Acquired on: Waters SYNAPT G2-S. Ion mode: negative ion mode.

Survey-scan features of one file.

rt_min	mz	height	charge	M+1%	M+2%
13.33	599.318	3.4e2	-	-	-
13.33	253.050	2.7e2	-	-	-
13.34	180.972	2.1e3	-	-	-
13.34	452.923	1.2e3	-	-	-
13.34	186.929	6.0e2	-	-	-
13.34	571.288	5.5e2	-	-	-
13.34	171.957	5.1e2	-	-	-
13.36	793.399	4.2e2	-	-	-
13.39	322.886	3.2e3	-	-	-
13.39	232.891	1.1e3	-	-	-
13.39	324.882	9.4e2	-	-	-
13.39	288.935	5.9e2	-	-	-
13.41	130.966	4.2e3	-	-	-
13.41	146.960	1.2e3	-	-	-
13.44	955.454	1.7e3	1	52	15
13.44	310.870	3.8e2	-	-	-
13.46	500.227	8.0e2	2	77	-
13.46	200.880	2.6e2	-	-	-
13.47	212.983	4.2e2	-	-	-
13.49	116.928	9.2e2	-	-	-
13.49	164.927	5.6e2	-	-	-
13.49	525.037	4.4e2	-	-	-
13.49	170.883	2.4e2	-	-	-
13.51	204.029	4.4e2	-	-	-
13.51	121.028	2.5e2	-	-	-
13.53	199.996	3.8e3	2	22	-
13.53	321.043	1.3e3	-	-	-
13.53	207.994	1.0e3	-	-	-
13.53	422.983	8.4e2	-	-	-
13.53	258.992	5.5e2	-	-	-
13.53	337.039	4.5e2	-	-	-
13.53	401.001	4.3e2	-	-	-
13.53	218.995	4.1e2	-	-	-
13.53	529.066	3.2e2	-	-	-
13.53	160.018	2.8e2	-	-	-
13.53	438.956	2.8e2	-	-	-
13.53	173.996	2.4e2	-	-	-
13.53	336.030	2.3e2	-	-	-
13.53	166.000	2.3e2	-	-	-
13.54	411.978	1.1e3	1	30	-
13.54	200.996	4.7e2	-	-	-
13.54	213.976	3.2e2	-	-	-
13.57	160.842	7.1e2	-	-	-
13.57	162.839	6.3e2	-	-	-
13.57	310.866	3.0e2	-	-	-
13.57	296.616	2.9e2	-	-	-
13.57	188.854	2.1e2	-	-	-
13.59	186.856	6.8e2	-	-	-
13.59	180.900	3.3e2	-	-	-
13.59	631.184	2.2e2	-	-	-
13.61	180.923	7.3e2	-	-	-
13.61	166.910	5.3e2	-	-	-
13.61	148.900	2.8e2	-	-	-
13.61	184.877	2.3e2	-	-	-
13.61	106.041	2.2e2	-	-	-
13.61	308.862	2.1e2	-	-	-
13.62	320.886	1.4e3	-	-	-
13.62	194.905	8.8e2	-	-	-
13.62	182.921	5.2e2	-	-	-
13.62	276.896	3.7e2	-	-	-
13.62	472.777	2.3e2	-	-	-
13.64	150.915	6.6e2	-	-	-
13.64	324.863	2.7e2	-	-	-
13.64	171.958	2.4e2	-	-	-
13.64	310.857	2.1e2	-	-	-
13.66	340.835	7.9e2	-	-	-
13.66	466.817	4.9e2	-	-	-
13.66	218.868	2.6e2	-	-	-
13.66	337.860	2.3e2	-	-	-
13.67	102.948	1.3e3	-	-	-
13.67	258.916	2.8e2	-	-	-
13.67	296.845	2.5e2	-	-	-
13.67	394.829	2.4e2	-	-	-
13.67	294.830	2.3e2	-	-	-
13.67	188.933	2.3e2	-	-	-
13.69	190.928	2.5e3	-	-	-
13.69	146.938	2.2e3	-	-	-
13.69	228.979	9.0e2	-	-	-
13.69	262.857	5.2e2	-	-	-
13.69	476.779	3.6e2	-	-	-
13.69	254.858	3.4e2	-	-	-
13.69	292.869	2.9e2	-	-	-
13.69	410.802	2.8e2	-	-	-
13.69	341.817	2.2e2	-	-	-
13.71	228.955	5.8e2	-	-	-
13.71	278.853	3.2e2	-	-	-
13.71	334.864	2.7e2	-	-	-
13.71	154.890	2.2e2	-	-	-
13.73	336.859	1.4e3	-	-	-
13.73	342.815	1.4e3	-	-	-
13.73	338.858	3.7e2	-	-	-
13.73	332.859	2.8e2	-	-	-
13.73	217.862	2.8e2	-	-	-
13.73	556.730	2.4e2	-	-	-
13.73	335.862	2.3e2	-	-	-
13.75	326.843	6.4e2	-	-	-
13.75	307.855	5.5e2	-	-	-
13.75	264.872	4.9e2	-	-	-
13.75	184.965	3.8e2	-	-	-
13.75	150.899	2.4e2	-	-	-
13.75	453.787	2.3e2	-	-	-
13.77	196.885	2.0e3	-	-	-
13.77	298.825	8.6e2	-	-	-
13.77	416.759	5.4e2	-	-	-
13.77	263.867	4.9e2	-	-	-
13.79	282.852	3.9e2	-	-	-
13.79	631.190	3.7e2	-	-	-
13.79	240.911	3.6e2	-	-	-
13.79	332.793	3.4e2	-	-	-
13.79	344.816	3.2e2	-	-	-
13.79	254.838	2.4e2	-	-	-
13.79	235.926	2.2e2	-	-	-
13.79	414.781	2.2e2	-	-	-
13.81	152.895	3.7e3	-	-	-
13.81	348.772	5.9e2	-	-	-
13.81	343.916	3.8e2	-	-	-
13.81	170.887	3.6e2	-	-	-
13.81	198.883	2.5e2	-	-	-
13.81	220.882	2.4e2	-	-	-
13.82	168.889	2.0e3	-	-	-
13.82	186.855	4.0e2	-	-	-
13.82	346.792	3.2e2	-	-	-
13.82	193.885	2.6e2	-	-	-
13.82	247.855	2.3e2	-	-	-
13.84	320.776	2.3e2	-	-	-
13.86	101.940	4.2e2	-	-	-
13.86	400.734	3.4e2	-	-	-
13.86	234.911	3.3e2	-	-	-
13.86	170.891	2.7e2	-	-	-
13.87	332.799	7.3e2	-	-	-
13.87	154.894	4.4e2	-	-	-
13.87	246.866	2.9e2	-	-	-
13.87	393.769	2.6e2	-	-	-
13.87	166.894	2.4e2	-	-	-
13.87	371.841	2.1e2	-	-	-
13.89	270.828	2.2e3	1	12	-
13.89	145.930	7.0e2	-	-	-
13.89	246.853	2.4e2	-	-	-
13.89	381.799	2.1e2	-	-	-
13.91	400.786	2.9e2	-	-	-
13.94	248.846	2.0e3	-	-	-
13.94	197.892	5.1e2	-	-	-
13.94	230.977	4.2e2	-	-	-
13.95	241.882	8.3e2	-	-	-
13.97	384.761	3.6e2	-	-	-
13.97	390.777	3.1e2	-	-	-
13.97	338.816	2.7e2	-	-	-
13.99	272.823	2.6e2	-	-	-
14.01	291.865	2.4e2	-	-	-
14.04	249.833	2.6e2	-	-	-
14.06	348.811	4.5e2	-	-	-
14.06	250.845	4.5e2	-	-	-
14.06	390.777	4.3e2	-	-	-
14.06	286.803	2.9e2	-	-	-
14.07	245.859	6.8e2	-	-	-
14.07	272.828	6.6e2	-	-	-
14.09	153.902	3.4e2	-	-	-
14.09	519.678	2.9e2	-	-	-
14.12	488.748	3.5e2	-	-	-
14.12	232.883	2.8e2	-	-	-
14.12	450.792	2.4e2	-	-	-
14.12	320.830	2.1e2	-	-	-
14.14	352.826	4.9e2	-	-	-
14.14	271.833	2.4e2	-	-	-
14.14	217.910	2.2e2	-	-	-
14.15	346.814	1.2e3	-	-	-
14.15	151.886	3.1e2	-	-	-
14.15	170.885	2.2e2	-	-	-
14.17	322.844	3.1e2	-	-	-
14.17	377.798	2.4e2	-	-	-
14.17	412.761	2.2e2	-	-	-
14.19	133.930	2.4e2	-	-	-
14.22	368.795	6.9e2	-	-	-
14.22	186.929	3.7e2	-	-	-
14.24	389.770	7.9e2	-	-	-
14.24	316.828	2.0e2	-	-	-
14.27	370.794	3.2e2	-	-	-
14.27	338.819	2.5e2	-	-	-
14.30	249.835	4.3e2	-	-	-
14.30	332.838	4.2e2	-	-	-
14.30	271.837	3.2e2	-	-	-
14.30	245.843	2.8e2	-	-	-
14.32	450.790	3.8e2	-	-	-
14.32	167.882	3.2e2	-	-	-
14.34	345.806	8.2e2	-	-	-
14.35	466.765	4.2e2	-	-	-
14.35	374.807	3.5e2	-	-	-
14.37	260.873	4.6e2	-	-	-
14.37	456.808	4.0e2	-	-	-
14.37	466.758	2.6e2	-	-	-
14.39	287.831	4.3e2	-	-	-
14.39	272.831	2.9e2	-	-	-
14.39	503.706	2.7e2	-	-	-
14.46	186.929	3.5e2	-	-	-
14.46	280.877	2.1e2	-	-	-
14.46	276.846	2.1e2	-	-	-
14.54	272.826	2.8e2	-	-	-
14.54	218.885	2.3e2	-	-	-
14.55	365.809	3.1e2	-	-	-
14.55	472.778	2.5e2	-	-	-
14.55	196.923	2.3e2	-	-	-
14.59	151.887	3.1e2	-	-	-
14.62	322.843	2.6e2	-	-	-
14.64	245.860	4.4e2	-	-	-
14.64	456.813	2.7e2	-	-	-
14.67	234.873	2.2e2	-	-	-
14.69	384.765	2.4e2	-	-	-
14.74	136.922	4.2e2	-	-	-
14.74	272.829	2.7e2	-	-	-
14.82	250.847	2.7e2	-	-	-
14.90	368.793	4.3e2	-	-	-
